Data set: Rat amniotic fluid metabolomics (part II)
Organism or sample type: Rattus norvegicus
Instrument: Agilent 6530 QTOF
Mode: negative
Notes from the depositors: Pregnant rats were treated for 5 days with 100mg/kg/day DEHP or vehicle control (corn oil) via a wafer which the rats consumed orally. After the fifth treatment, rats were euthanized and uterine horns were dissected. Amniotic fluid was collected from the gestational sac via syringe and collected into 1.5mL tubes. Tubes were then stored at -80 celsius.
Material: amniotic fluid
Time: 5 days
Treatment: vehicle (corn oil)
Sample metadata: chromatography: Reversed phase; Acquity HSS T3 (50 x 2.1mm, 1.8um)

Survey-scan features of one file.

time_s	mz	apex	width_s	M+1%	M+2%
1361	395.220	4.5e4	3	26	5
1361	677.456	2.1e4	3	46	13
1361	427.159	2.0e4	3	38	15
1361	385.192	1.9e4	3	25	37
1361	659.508	1.6e4	3	52	31
1361	850.597	1.6e4	3	54	18
1361	457.184	1.1e4	2	27	-
1361	283.246	8.5e3	2	22	-
1361	446.134	6.5e3	3	-	-
1361	739.414	5.6e3	2	43	-
1361	655.471	5.0e3	2	37	-
1361	653.455	1.1e4	3	49	-
1362	303.234	4.1e5	3	21	2
1362	371.223	2.3e4	3	23	5
1362	339.209	1.8e4	3	21	28
1362	403.158	1.0e4	3	-	-
1362	635.507	8.4e3	3	58	29
1362	361.192	7.5e3	3	25	-
1362	433.187	5.9e3	4	26	-
1362	629.456	5.8e3	3	46	-
1362	404.162	4.7e3	3	35	-
1362	379.158	7.6e3	3	42	-
1362	649.522	6.4e3	3	41	21
1363	279.233	1.7e5	3	18	2
1363	347.220	1.4e4	3	22	-
1363	625.523	9.8e3	3	49	16
1363	611.507	6.9e3	3	57	32
1363	409.189	5.7e3	3	20	-
1363	477.179	4.7e3	3	30	-
1364	367.253	3.8e4	2	-	-
1365	267.232	6.3e3	3	19	-
1366	377.273	7.9e4	8	26	-
1366	368.247	6.7e3	5	-	-
1367	369.241	1.3e4	19	23	-
1367	330.253	7.9e3	3	-	-
1367	464.316	7.5e3	3	-	-
1368	379.271	1.4e4	25	-	-
1369	587.507	1.2e4	3	41	29
1370	323.220	3.7e4	5	19	3
1370	311.169	2.2e4	65	20	-
1370	385.190	1.5e4	5	22	10
1370	384.162	7.0e3	5	-	-
1370	603.372	4.9e3	4	39	-
1370	255.233	3.1e5	5	16	2
1370	355.158	4.2e4	3	35	10
1370	374.132	3.0e4	3	-	-
1370	301.238	2.0e4	5	18	-
1370	595.419	1.8e4	3	37	7
1370	533.455	1.7e4	3	37	7
1370	594.396	1.7e4	3	-	-
1370	313.191	1.2e4	5	17	31
1370	376.131	1.1e4	3	-	-
1370	391.208	1.0e4	4	-	-
1370	663.413	8.1e3	4	36	12
1370	638.422	7.1e3	4	64	24
1370	873.646	6.3e3	3	46	-
1370	400.157	6.2e3	4	40	-
1370	805.660	5.8e3	3	54	-
1370	823.633	5.0e3	3	56	53
1371	383.109	5.1e3	6	-	-
1371	329.249	4.9e4	3	23	-
1371	453.178	7.0e3	6	-	-
1371	613.399	6.9e3	5	39	-
1371	365.229	5.7e3	4	26	-
1372	601.522	2.8e4	6	41	16
1372	393.135	9.6e3	6	21	73
1372	403.164	9.2e3	6	25	46
1372	428.188	7.5e3	6	-	-
1373	391.289	1.0e5	12	27	-
1373	305.249	3.1e4	3	24	4
1373	384.259	5.4e3	21	-	-
1373	382.262	1.3e4	21	-	-
1375	281.249	3.1e5	3	19	3
1375	349.236	2.4e4	3	22	-
1375	627.539	2.3e4	5	48	16
1375	381.174	1.2e4	3	39	-
1375	355.264	1.0e4	3	24	-
1375	327.253	1.0e4	3	21	-
1375	411.203	9.8e3	4	-	-
1375	429.180	8.8e3	4	29	44
1375	419.151	8.4e3	3	26	67
1375	339.206	7.2e3	4	23	-
1375	417.223	5.6e3	3	-	-
1375	479.194	5.5e3	4	-	-
1375	317.225	5.3e3	3	27	46
1375	585.486	5.2e3	3	38	17
1375	400.149	5.0e3	3	-	-
1375	454.202	6.4e3	3	35	14
1376	381.260	4.8e4	21	-	-
1376	393.289	1.0e4	11	19	-
1376	383.258	1.9e4	21	-	-
1377	331.264	1.0e5	3	24	3
1377	399.250	8.4e3	2	-	-
1377	269.249	3.0e4	6	-	-
1380	270.252	5.9e3	6	-	-
1381	307.264	1.5e4	3	22	-
1385	357.280	2.2e4	3	29	4
1389	333.280	6.5e3	4	29	-
1390	431.195	1.1e4	5	-	-
1391	383.190	3.2e4	3	35	12
1391	329.269	1.6e4	4	23	-
1391	413.220	1.5e4	4	25	7
1391	402.165	1.5e4	3	-	-
1391	651.483	1.2e4	3	42	8
1391	589.518	9.2e3	4	42	10
1391	419.239	8.3e3	4	25	-
1391	650.460	7.8e3	3	-	-
1391	481.210	7.7e3	5	25	7
1391	412.192	7.7e3	4	-	-
1391	319.241	7.5e3	3	18	-
1391	411.139	6.9e3	4	-	-
1391	719.477	6.1e3	3	47	-
1391	403.178	5.8e3	3	-	-
1391	404.165	5.8e3	3	-	-
1391	657.504	4.9e3	3	35	-
1391	428.188	4.8e3	3	38	11
1391	283.265	3.8e5	4	19	2
1391	351.252	3.0e4	4	21	4
1391	341.223	1.1e4	4	21	31
1391	694.485	9.3e3	4	52	20
1391	669.462	7.0e3	4	45	52
1391	659.433	6.3e3	4	45	78
1391	413.135	5.7e3	4	-	-
1392	456.219	1.0e4	5	36	-
1392	423.165	8.3e3	5	-	-
1392	433.192	4.9e3	5	30	21
1394	372.303	1.2e4	4	26	38
1394	134.893	1.1e4	20	-	-
1394	207.836	4.9e3	5	-	-
1395	205.840	6.0e3	4	-	-
1395	132.940	5.0e3	61	-	-
1395	359.295	1.1e4	3	29	4
1396	309.280	6.6e3	3	20	-
1396	311.294	5.3e3	3	-	-
1416	311.295	7.7e3	3	26	-
1416	719.536	5.3e3	4	42	-
1420	337.312	5.9e3	3	26	-
1422	745.550	1.2e4	4	46	15
1430	446.376	7.7e3	4	37	8
1432	830.510	7.8e3	3	55	22
1433	734.535	1.6e4	3	44	45
1433	744.564	1.2e4	3	45	16
1442	747.569	1.1e5	4	44	12
1442	737.540	1.7e4	5	48	40
1442	815.555	1.7e4	5	46	13
1442	877.525	7.3e3	5	49	17
1442	883.542	5.6e3	5	52	-
1442	491.360	5.2e3	8	39	16
1442	945.513	5.0e3	5	51	19
1442	217.952	1.5e4	9	-	-
1442	146.924	5.6e3	39	14	-
1442	173.958	4.7e3	11	-	-
1443	736.550	4.9e3	3	-	-
1446	750.530	2.4e4	4	43	12
1446	850.561	4.9e3	6	52	19
1450	773.581	5.1e3	5	47	12
1454	776.546	3.1e4	6	48	12
1454	844.533	5.5e3	6	52	-
1454	766.517	5.0e3	7	-	-
1455	749.581	1.9e4	4	43	11
1456	850.561	1.1e4	4	53	18
1460	255.233	1.0e4	36	-	-
1460	738.510	8.6e3	4	52	16
1461	826.562	6.2e4	4	51	13
1461	894.549	1.2e4	4	55	16
1461	816.533	8.7e3	5	48	43
1462	772.596	7.5e3	4	50	14
1463	572.482	6.1e4	4	36	38
1463	582.511	3.7e4	3	39	9
1463	762.567	6.0e3	4	49	69
1463	668.456	5.3e3	4	49	19
1464	802.562	4.3e4	5	50	14
1464	870.549	8.7e3	5	44	17
1464	792.534	6.4e3	5	44	42
1468	764.526	1.2e4	4	49	14
1468	852.577	1.1e4	5	58	17
1472	746.514	1.7e4	4	52	15
1472	509.377	7.5e3	4	36	34
1472	828.576	6.0e3	9	54	17
1472	473.400	5.0e3	4	43	-
1475	843.585	4.9e3	5	56	17
1476	775.598	2.1e4	5	44	12
1476	514.276	1.9e4	4	45	13
1476	765.571	7.2e3	4	65	42
1476	530.270	7.1e3	4	53	28
1476	584.526	6.7e3	4	45	10
1476	764.577	5.3e3	2	-	-
1477	130.944	1.5e5	4	12	4
1477	100.934	1.2e5	5	-	-
1477	421.227	5.0e4	4	23	8
1477	325.184	2.6e4	14	20	6
1477	485.273	2.2e4	3	-	-
1477	574.497	2.0e4	3	38	40
1477	722.513	1.6e4	3	46	9
1477	486.278	1.5e4	3	35	8
1477	896.566	9.3e3	3	66	70
1477	504.247	8.6e3	4	42	49
1477	128.949	6.7e3	5	-	-
1477	552.267	5.7e3	5	38	46
1477	566.248	5.3e3	4	34	31
1477	162.839	5.2e3	27	7	39
1477	906.593	4.8e3	3	56	52
1477	556.218	1.7e4	6	36	68
1477	546.190	1.3e4	6	32	93
1477	160.842	5.8e3	16	-	-
1478	134.894	1.6e4	6	16	-
1480	772.529	6.8e3	5	53	-
1481	778.561	4.6e4	5	45	13
1481	846.549	1.1e4	5	46	15
1481	768.532	5.8e3	5	47	42
1483	283.264	6.3e3	44	-	-
1485	748.530	1.1e4	5	48	16
1489	872.564	1.4e4	6	50	15
1489	794.548	8.6e3	6	52	51
1489	367.358	6.8e3	4	28	-
1489	934.533	5.7e3	6	46	18
1489	804.578	6.8e4	5	47	13
1489	217.952	1.6e4	28	17	-
1489	173.926	6.1e3	49	-	-
1489	173.958	5.0e3	29	-	-
1490	119.036	4.7e3	53	-	-
1494	878.597	5.9e3	5	56	21
1497	134.889	4.9e3	10	-	-
1499	766.540	1.5e4	5	51	16
1500	854.592	4.8e4	5	56	16
1500	922.579	1.1e4	6	51	16
1500	844.562	6.8e3	5	49	47
1501	129.936	5.9e3	73	-	-
1502	255.233	9.4e3	32	-	-
1504	600.513	1.5e4	4	42	43
1504	610.542	7.3e3	4	40	10
1505	830.593	2.9e4	6	50	15
1505	898.579	6.9e3	6	49	18
1509	700.528	6.2e3	5	47	12
1510	750.544	5.3e3	6	47	15
1514	774.545	1.1e4	5	51	-
1519	790.599	6.0e3	8	47	-
1520	803.631	5.4e3	6	52	17
1522	750.545	8.0e3	5	51	18
1527	806.592	8.8e3	6	51	14
1538	832.608	1.1e4	6	52	18
1542	173.929	4.8e3	19	-	-
1542	855.661	1.4e4	6	55	17
1548	102.937	5.2e3	205	-	-
1582	831.660	1.1e4	7	51	15
1589	857.675	1.9e4	7	54	16
1590	925.662	4.8e3	7	-	-
1591	776.549	6.5e3	6	58	26
1604	982.991	2.0e4	3	23	6
1635	284.878	5.7e3	75	-	-
1652	778.566	7.1e3	7	61	22
1668	859.692	7.7e3	10	55	18
1670	982.991	1.4e4	5	19	5
1755	780.582	8.5e3	9	67	20
